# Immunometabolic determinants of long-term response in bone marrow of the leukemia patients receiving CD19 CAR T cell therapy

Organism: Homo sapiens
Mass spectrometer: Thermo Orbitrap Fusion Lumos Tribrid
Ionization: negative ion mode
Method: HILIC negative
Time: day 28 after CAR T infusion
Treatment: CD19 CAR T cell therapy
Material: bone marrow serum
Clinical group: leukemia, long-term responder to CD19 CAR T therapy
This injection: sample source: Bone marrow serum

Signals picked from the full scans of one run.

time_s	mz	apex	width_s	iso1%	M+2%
528	331.1138	3.7e5	4	-	-
528	258.0471	2.2e5	10	8	-
528	396.1149	8.7e4	3	-	-
528	171.0064	1.5e5	5	-	-
529	287.0125	1.9e5	5	-	-
529	166.9837	1.6e5	15	-	-
529	269.0019	6.2e5	3	-	-
529	176.0441	4.2e5	6	6	-
529	203.0302	3.0e5	3	-	-
529	205.0094	3.0e5	5	6	-
529	139.0377	2.7e5	5	7	-
529	256.0680	2.5e5	4	9	-
529	269.9837	1.9e5	3	-	-
529	137.0584	1.7e5	3	-	-
529	349.0259	1.2e5	2	-	-
529	285.0333	1.2e5	3	-	-
529	351.0052	9.6e4	4	-	-
529	319.9799	8.8e4	3	-	-
530	152.0023	1.5e5	3	-	-
531	73.0297	5.2e5	2	-	-
532	270.0031	7.1e5	9	10	39
532	236.0653	5.6e5	11	-	-
532	286.9120	1.2e5	5	-	-
532	232.9792	1.0e5	5	-	-
532	286.9508	9.5e4	5	-	-
532	161.0568	9.2e4	3	-	-
533	208.9346	3.0e5	5	-	-
533	370.0869	2.5e5	5	13	-
533	93.0458	1.5e5	11	-	-
533	210.9314	1.5e5	5	-	-
533	328.0276	1.2e5	5	-	-
533	365.0514	1.1e5	9	-	-
533	168.0778	1.1e5	6	-	-
533	110.0723	8.2e4	11	-	-
533	275.0385	3.1e5	5	10	-
534	213.0493	3.9e5	2	-	-
534	308.0978	2.9e5	3	12	-
534	305.0117	2.0e5	2	-	-
534	347.0710	1.8e5	2	-	-
534	74.0247	1.6e5	3	-	-
534	285.0817	1.4e5	2	-	-
534	262.1045	1.4e5	3	-	-
534	87.0564	1.1e5	2	-	-
534	409.0604	1.0e5	3	-	-
534	154.0678	1.1e5	11	-	-
534	267.0722	9.8e4	6	-	-
534	253.0500	9.1e4	2	-	-
535	617.7387	7.2e5	2	63	-
535	138.9707	2.3e5	4	-	-
535	341.9662	1.1e5	15	-	-
535	156.9975	1.0e5	24	-	-
535	210.9691	8.5e4	6	-	-
535	128.0351	5.7e5	2	-	-
535	102.0558	5.2e5	2	-	-
535	228.9966	9.5e4	8	-	-
535	268.0861	8.8e4	2	-	-
536	362.0708	1.6e5	3	-	-
536	384.0525	8.4e4	2	-	-
536	135.0299	1.1e6	3	4	-
536	168.0278	1.1e6	4	5	-
536	371.0007	4.5e5	3	-	-
536	357.0353	3.3e5	3	13	43
536	349.0189	2.5e5	2	-	-
536	207.0146	2.4e5	2	-	-
536	353.0279	1.7e5	3	-	-
536	331.0461	1.7e5	2	18	-
536	372.9964	1.6e5	3	-	-
536	375.0189	1.5e5	3	-	-
536	506.0985	1.4e5	2	-	-
536	147.0428	1.4e5	3	-	-
536	351.0144	1.1e5	2	-	-
536	331.0555	8.9e4	2	-	-
536	244.0139	8.0e4	4	-	-
536	398.0321	8.0e4	3	-	-
537	228.0490	3.7e5	5	7	-
537	528.0806	3.1e5	3	-	-
537	111.0088	2.5e5	3	-	-
537	114.0275	1.4e5	3	-	-
537	266.0047	1.3e5	6	-	-
537	353.0375	1.1e5	2	-	-
537	113.0213	1.0e5	3	-	-
537	168.9812	1.0e5	3	-	-
537	173.0091	9.1e4	5	-	-
537	550.0627	8.6e4	2	-	-
537	239.0344	8.3e4	2	-	-
537	259.0571	8.0e4	3	-	-
538	250.0309	6.3e5	6	8	-
538	323.0974	4.4e5	5	-	-
538	379.0172	9.5e4	6	-	-
539	195.0507	7.8e5	15	-	-
539	160.0615	4.8e5	3	-	-
539	236.0776	4.6e5	3	-	-
539	438.1609	3.6e5	2	-	-
539	345.0794	2.3e5	4	15	-
539	201.1357	1.8e5	4	-	-
539	182.0435	1.3e5	2	-	-
539	332.0341	1.3e5	4	-	-
539	523.7267	1.2e5	2	56	-
539	240.0007	9.3e4	11	-	-
539	117.0193	3.3e5	19	5	-
539	98.0247	9.9e4	52	-	-
540	145.0619	2.9e5	5	-	-
540	196.9943	2.4e5	4	-	-
540	93.0458	1.6e5	4	-	-
540	328.0276	1.2e5	4	-	-
540	305.0232	9.1e4	5	-	-
540	110.0724	8.4e4	5	-	-
540	176.0441	7.8e4	4	-	-
540	172.9579	1.3e6	4	-	-
540	232.9247	6.1e5	4	-	-
540	236.0654	3.4e5	4	12	-
540	208.9346	3.2e5	4	-	-
540	154.9473	3.2e5	4	-	-
540	331.1138	1.9e5	4	12	-
540	307.1148	1.6e5	3	-	-
540	174.9541	1.4e5	4	-	-
540	210.9314	1.4e5	4	-	-
540	173.9575	1.3e5	4	17	-
540	292.8916	1.3e5	4	-	-
540	223.0200	1.2e5	8	-	-
540	161.0567	1.2e5	2	-	-
540	258.0472	1.1e5	4	-	-
540	256.9610	1.0e5	4	-	-
540	254.9610	1.0e5	4	-	-
540	232.9793	9.3e4	3	-	-
540	286.9120	8.5e4	3	-	-
540	233.9243	8.3e4	4	-	-
541	217.0829	3.1e5	3	-	-
541	239.0651	1.7e5	2	-	-
541	274.0211	1.2e5	4	-	-
541	194.9058	9.4e4	5	-	-
541	98.9719	8.0e4	11	-	-
541	279.0721	1.6e5	3	-	-
542	265.0564	1.7e5	2	-	-
542	318.0184	8.1e4	4	-	-
543	88.0404	1.0e6	4	4	-
543	287.0497	3.8e5	3	-	-
543	115.0036	3.5e5	4	-	-
543	236.0153	3.1e5	4	-	-
543	251.9891	1.7e5	4	-	-
543	331.0138	1.6e5	2	-	-
543	214.0333	1.6e5	3	-	-
543	300.0491	1.5e5	4	-	-
543	309.0818	1.5e5	4	-	-
543	309.0318	1.1e5	2	-	-
543	114.0196	1.1e5	5	-	-
543	273.9711	9.5e4	4	-	-
543	331.0638	9.0e4	4	-	-
543	343.0196	8.0e4	4	-	-
543	356.9927	1.3e6	3	9	4
543	374.9790	7.1e5	3	11	53
543	229.0118	3.4e5	3	-	-
543	111.0088	2.4e5	5	-	-
543	378.9748	2.2e5	3	12	-
543	194.0386	1.1e5	5	-	-
543	114.0275	1.0e5	5	-	-
543	88.9881	1.0e5	8	-	-
543	300.9896	9.5e4	3	-	-
543	456.9824	7.9e4	3	-	-
543	472.9566	7.8e4	3	-	-
544	355.0884	1.5e5	5	-	-
545	247.0936	2.9e5	3	-	-
545	171.0663	1.7e5	16	-	-
545	186.1248	1.1e6	4	8	-
545	96.9762	2.4e5	11	-	-
545	348.0010	2.4e5	3	-	-
545	268.1279	1.9e5	3	-	-
545	258.0384	1.2e5	2	-	-
545	463.9541	1.1e5	5	-	-
546	341.9998	1.1e6	5	12	15
546	351.0569	9.4e5	3	13	3
546	544.2039	1.7e5	2	-	-
546	373.0390	1.3e5	3	-	-
547	300.0051	4.0e5	5	-	-
547	461.9652	2.0e5	5	19	-
547	172.1092	5.6e5	3	8	-
547	129.0557	2.6e5	147	-	-
547	229.0830	1.4e5	2	-	-
547	254.1123	1.1e5	3	-	-
547	156.9974	9.8e4	11	-	-
547	245.9837	9.7e4	14	-	-
548	309.1709	1.2e5	14	-	-
548	383.1197	1.1e5	4	-	-
548	266.0881	9.1e4	3	-	-
548	503.1622	8.7e4	4	-	-
548	632.2055	8.3e4	2	-	-
548	303.0835	8.1e4	2	-	-
549	225.0493	5.4e5	2	-	-
549	141.0669	1.6e5	2	-	-
549	307.0525	8.9e4	2	-	-
549	159.1139	5.0e5	5	7	-
550	271.0572	9.3e4	2	-	-
550	289.0678	8.3e4	3	-	-
550	171.0411	2.3e5	3	-	-
551	296.0864	1.0e6	2	8	-
551	145.0618	2.9e5	3	5	-
551	256.0939	2.7e5	2	-	-
551	303.1311	1.5e5	2	-	-
551	378.0896	1.3e5	3	-	-
551	155.0017	4.1e5	48	3	-
551	187.1201	2.6e5	4	7	-
551	247.0936	1.2e5	3	-	-
552	293.1759	7.9e5	14	18	-
552	233.0779	5.7e5	2	9	-
552	236.1055	1.8e5	14	15	-
552	221.1547	1.5e5	14	-	-
552	355.0884	1.3e5	3	-	-
552	242.1762	1.3e5	13	-	-
552	255.0599	9.9e4	2	-	-
552	337.0644	8.5e4	3	-	-
552	96.9696	6.5e5	17	-	-
552	78.9590	3.6e5	17	-	-
552	196.9943	2.5e5	12	-	-
552	232.9247	1.9e5	5	-	-
552	178.9727	1.4e5	4	-	-
552	263.9399	8.5e4	7	-	-
553	174.9539	9.1e4	5	-	-
553	333.0594	4.5e5	2	-	-
553	317.1104	3.3e5	2	-	-
554	280.0431	9.9e5	3	7	8
554	302.0251	3.3e5	3	-	-
554	201.0517	1.5e5	3	-	-
554	244.1303	9.7e4	3	-	-
555	255.1075	9.0e5	3	9	-
555	293.0634	3.0e5	3	-	-
555	350.1560	1.2e5	3	-	-
555	337.1107	1.1e5	3	-	-
555	189.1245	1.1e5	3	-	-
555	271.0814	1.0e5	3	-	-
555	159.0233	9.6e4	3	-	-
555	369.1981	1.0e6	3	11	-
555	347.2162	2.8e5	2	11	-
555	156.0778	2.3e5	3	-	-
555	521.3284	1.5e5	2	-	-
555	114.9330	1.5e5	3	-	-
555	174.1014	1.3e5	3	-	-
556	260.0887	1.0e6	2	10	-
556	203.0673	5.5e5	3	8	-
556	103.0401	4.0e5	154	-	-
556	259.0224	1.0e5	3	-	-
556	293.0538	7.0e5	2	-	-
556	233.0779	4.5e5	2	-	-
556	227.1014	4.5e5	2	-	-
556	75.0087	3.9e5	337	-	-
556	236.0235	3.2e5	2	-	-
556	228.0626	1.5e5	2	-	-
556	445.1839	1.1e5	2	-	-
556	241.0861	1.0e5	2	-	-
556	155.0462	9.9e4	7	-	-
556	315.0359	9.1e4	2	-	-
557	320.0625	5.7e5	2	9	-
557	302.0519	5.2e5	2	-	-
557	265.0476	3.0e5	2	-	-
557	114.0275	1.3e5	2	-	-
557	240.0514	1.2e5	2	-	-
557	133.0142	1.3e6	14	4	-
557	369.0394	9.7e5	3	6	8
557	196.9761	6.1e5	2	-	-
557	111.0088	4.4e5	4	14	-
557	113.0213	1.7e5	5	-	-
557	88.9881	1.7e5	4	-	-
557	173.0092	1.6e5	4	-	-
557	115.0036	1.6e5	15	-	-
557	488.9892	1.0e5	4	-	-
557	418.0304	9.8e4	3	-	-
558	194.0387	1.8e5	4	18	-
558	265.9195	1.1e5	3	-	-
558	283.1049	1.0e5	5	-	-
558	79.9573	5.2e5	3	-	-
558	97.9593	5.1e5	3	-	-
558	196.9316	4.2e5	2	-	-
558	252.9149	3.8e5	3	-	-
558	195.9268	3.5e5	2	-	-
558	176.9170	3.4e5	2	-	-
558	176.9337	1.8e5	3	-	-
558	175.9370	1.5e5	3	-	-
558	314.8771	1.3e5	3	-	-
558	158.9391	1.2e5	19	-	-
558	118.9986	8.1e4	4	-	-
558	292.8954	7.9e4	3	-	-
559	218.9052	2.0e5	4	-	-
559	330.8420	8.4e4	3	-	-
560	336.8590	3.4e5	4	-	-
560	246.0732	1.5e5	3	-	-
560	209.0303	1.4e5	7	-	-
560	275.0885	6.5e5	2	9	-
560	343.9950	5.8e5	4	10	-
560	189.0518	3.9e5	3	5	-
560	265.0476	2.5e5	3	-	-
560	238.8915	2.3e5	4	-	-
560	293.0538	2.1e5	3	-	-
560	251.0320	2.0e5	4	-	-
560	293.0449	1.6e5	2	-	-
560	358.8408	1.0e5	2	-	-
561	253.0322	5.0e5	3	6	6
561	227.1014	4.5e5	4	8	-
561	132.0302	3.1e5	5	-	-
561	260.8733	2.2e5	4	-	-
561	146.0458	1.9e5	6	-	-
561	332.1101	1.9e5	2	-	-
561	145.0619	1.4e5	5	-	-
561	182.0320	1.0e5	20	-	-
561	287.0295	9.8e4	4	-	-
561	341.1921	9.8e4	3	-	-
561	178.9632	9.7e4	8	-	-
561	313.1858	8.2e4	3	-	-
561	327.1766	7.7e4	4	-	-
561	213.0856	4.7e5	5	8	-
561	318.0943	2.6e5	3	-	-
561	471.1618	2.6e5	2	47	-
561	261.0728	2.0e5	2	-	-
561	299.1701	1.9e5	3	-	-
561	255.1075	1.2e5	5	-	-
561	319.0633	1.1e5	3	-	-
561	305.0476	1.1e5	4	-	-
561	273.0139	1.1e5	4	-	-
561	145.0506	9.7e4	28	-	-
561	275.0142	9.7e4	5	-	-
561	285.1544	9.5e4	4	-	-
561	155.0462	9.4e4	19	-	-
562	96.9696	5.8e5	26	-	-
562	119.0170	2.6e5	36	7	-
562	200.9451	1.9e5	5	-	-
562	196.9943	1.3e5	5	-	-
562	166.9837	1.2e5	6	-	-
562	302.1470	3.5e5	3	10	-
562	78.9590	3.0e5	27	-	-
562	324.1291	1.1e5	2	-	-
563	96.9762	1.6e5	21	-	-
563	208.9346	1.1e5	4	-	-
563	274.1409	6.2e5	3	10	-
563	172.9579	6.2e5	4	-	-
563	296.1228	2.1e5	3	-	-
563	232.9247	1.8e5	4	-	-
563	353.0597	1.8e5	2	-	-
563	229.0466	1.3e5	3	-	-
563	247.0572	1.2e5	3	-	-
563	128.0353	1.1e5	5	-	-
564	260.1252	1.7e5	3	-	-
564	446.1533	1.5e5	2	-	-
564	360.1163	1.8e5	2	-	-
564	147.0299	1.2e5	30	-	-
565	318.0201	7.4e5	4	9	9
565	358.9659	3.1e5	4	-	-
565	175.0183	2.3e5	3	-	-
565	380.9478	1.6e5	4	-	-
565	415.9877	9.5e4	3	-	-
565	177.0341	9.5e4	4	-	-
565	120.0124	9.8e5	4	3	5
565	501.0230	2.6e5	3	16	18
565	523.0048	2.3e5	3	15	20
565	151.9846	1.9e5	4	-	-
565	74.0069	1.6e5	4	-	-
565	336.9846	1.6e5	5	-	-
566	544.9869	1.3e5	4	20	16
567	343.0017	4.3e5	9	5	-
567	358.9760	1.5e5	7	-	-
567	276.9724	8.0e4	7	-	-
567	380.9578	1.5e5	10	-	-
569	390.0414	4.3e5	3	13	8
569	412.0234	1.6e5	2	-	-
569	341.9662	8.6e4	19	-	-
571	425.0811	3.7e5	3	18	7
571	447.0630	1.2e5	3	-	-
571	337.1081	3.1e5	2	23	-
572	141.0218	9.1e4	51	-	-
573	210.9314	1.0e5	11	-	-
575	232.9247	3.0e5	13	-	-
575	208.9346	2.0e5	11	-	-
575	154.9474	1.8e5	14	-	-
575	174.9540	9.1e4	14	-	-
575	254.9607	8.9e4	17	-	-
576	172.9579	7.3e5	14	-	-
576	178.9727	1.6e5	19	-	-
576	73.0297	5.4e5	2	-	-
576	194.9887	1.0e5	20	-	-
577	323.1461	1.8e5	3	-	-
578	223.0200	1.1e5	19	-	-
578	299.0299	8.7e4	16	-	-
579	299.0062	1.0e5	18	-	-
579	231.9786	2.3e5	53	-	-
579	240.8708	1.2e5	53	-	-
579	237.8712	8.3e4	44	-	-
579	234.8722	7.9e4	44	-	-
583	485.1993	1.1e5	3	14	-
586	260.9633	1.0e5	25	-	-
586	238.8701	9.2e4	44	-	-
587	201.0324	2.0e5	6	-	-
587	254.9486	1.7e5	19	27	-
587	73.0297	6.4e5	2	-	-
587	303.0226	5.4e5	12	30	-
587	285.0262	1.2e5	17	-	-
587	124.0404	1.1e5	72	-	-
587	238.9815	8.7e4	17	-	-
588	236.9924	9.3e5	13	15	17
588	485.0495	3.6e5	7	-	-
588	445.0345	1.2e5	8	-	-
588	329.0218	1.2e5	7	30	34
588	313.0269	1.1e5	8	31	26
588	403.0408	9.7e4	8	-	-
